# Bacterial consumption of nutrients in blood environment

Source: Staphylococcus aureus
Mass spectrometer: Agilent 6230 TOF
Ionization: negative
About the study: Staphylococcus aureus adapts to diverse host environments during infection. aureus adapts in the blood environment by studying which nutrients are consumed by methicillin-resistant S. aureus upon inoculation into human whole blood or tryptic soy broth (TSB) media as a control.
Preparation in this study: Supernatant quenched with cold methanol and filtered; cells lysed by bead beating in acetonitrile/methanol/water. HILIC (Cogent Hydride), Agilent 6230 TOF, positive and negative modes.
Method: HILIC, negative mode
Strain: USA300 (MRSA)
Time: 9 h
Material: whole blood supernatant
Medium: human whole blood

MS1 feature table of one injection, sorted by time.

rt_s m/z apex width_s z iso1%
109 525.181 2.7e4 9 - -
109 471.131 2.4e4 11 1 37
109 485.144 2.2e4 9 - -
109 483.152 1.8e4 11 - -
109 509.215 1.8e4 10 - -
109 668.349 1.6e4 9 - -
109 774.329 1.3e4 17 - -
109 382.101 1.3e4 7 - -
109 330.951 1.2e4 7 - -
109 384.083 1.2e4 32 - -
109 221.950 1.1e4 5 - -
109 252.920 1.0e4 9 - -
109 176.840 9.9e3 10 - -
109 394.854 9.6e3 10 - -
109 560.013 9.3e3 7 - -
109 531.915 9.1e3 7 - -
109 971.363 8.9e3 5 - -
109 312.952 8.8e3 15 - -
109 160.969 8.3e3 11 - -
109 137.966 7.7e3 22 - -
110 473.117 2.5e4 12 1 37
110 626.308 2.4e4 10 1 48
110 533.209 2.2e4 39 - -
110 467.159 2.1e4 15 - -
110 549.238 2.0e4 13 - -
110 872.307 1.9e4 24 1 53
110 515.175 1.9e4 10 - -
110 392.083 1.6e4 8 - -
110 354.069 1.6e4 7 - -
110 852.293 1.6e4 8 - -
110 513.155 1.6e4 7 - -
110 688.077 1.5e4 8 - -
110 566.228 1.4e4 8 - -
110 415.049 1.4e4 7 - -
110 475.106 1.4e4 15 - -
110 502.158 1.3e4 7 - -
110 513.018 1.3e4 7 - -
110 591.138 1.2e4 9 - -
110 592.229 1.1e4 6 - -
110 567.098 1.0e4 34 - -
110 710.056 9.7e3 5 - -
110 549.107 8.5e3 8 - -
110 628.291 8.2e3 5 - -
110 581.113 8.1e3 7 - -
110 573.192 8.1e3 7 - -
110 468.153 6.9e3 8 - -
111 327.057 2.9e4 9 - -
111 524.107 2.3e4 11 - -
111 664.258 2.2e4 10 1 39
111 610.997 2.2e4 8 - -
111 734.227 2.0e4 5 - -
111 589.017 1.8e4 10 - -
111 550.245 1.4e4 9 - -
111 154.968 1.2e4 12 - -
111 283.034 1.2e4 4 - -
111 708.976 1.2e4 8 - -
111 232.931 9.6e3 9 - -
111 624.201 9.4e3 22 - -
111 564.265 8.1e3 7 - -
111 757.484 7.7e3 5 - -
112 635.170 3.2e4 11 1 28
112 425.036 1.4e4 7 - -
112 199.803 1.2e4 6 - -
112 700.174 1.2e4 26 - -
112 643.107 1.2e4 24 - -
112 456.106 1.1e4 25 - -
113 363.122 2.6e4 27 - -
113 733.147 2.5e4 9 - -
113 412.135 2.4e4 7 - -
113 451.184 2.3e4 46 - -
113 421.143 1.8e4 31 - -
113 133.946 1.4e4 9 - -
113 550.086 1.3e4 14 - -
113 435.167 9.6e3 7 - -
113 482.063 8.6e3 11 - -
114 157.008 8.4e3 7 - -
114 252.915 6.8e3 5 - -
114 651.366 6.3e3 6 - -
115 611.882 1.6e4 14 - -
115 414.091 1.2e4 14 - -
115 469.110 9.3e3 5 - -
115 440.177 8.4e3 14 - -
115 305.994 7.2e3 11 - -
115 537.103 6.4e3 6 - -
115 141.923 5.9e3 9 - -
116 453.189 3.0e4 11 - -
116 142.927 2.6e4 11 - -
116 479.162 2.3e4 24 - -
116 233.948 2.3e4 8 - -
116 707.307 2.2e4 11 1 42
116 416.860 2.2e4 28 - -
116 428.856 1.7e4 24 - -
116 763.365 1.7e4 9 1 47
116 284.985 1.4e4 8 - -
116 868.158 8.3e3 8 - -
116 330.880 7.3e3 15 - -
116 987.044 7.3e3 5 - -
117 769.109 3.2e4 10 - -
117 1017.970 2.9e4 9 1 24
117 526.832 2.9e4 22 - -
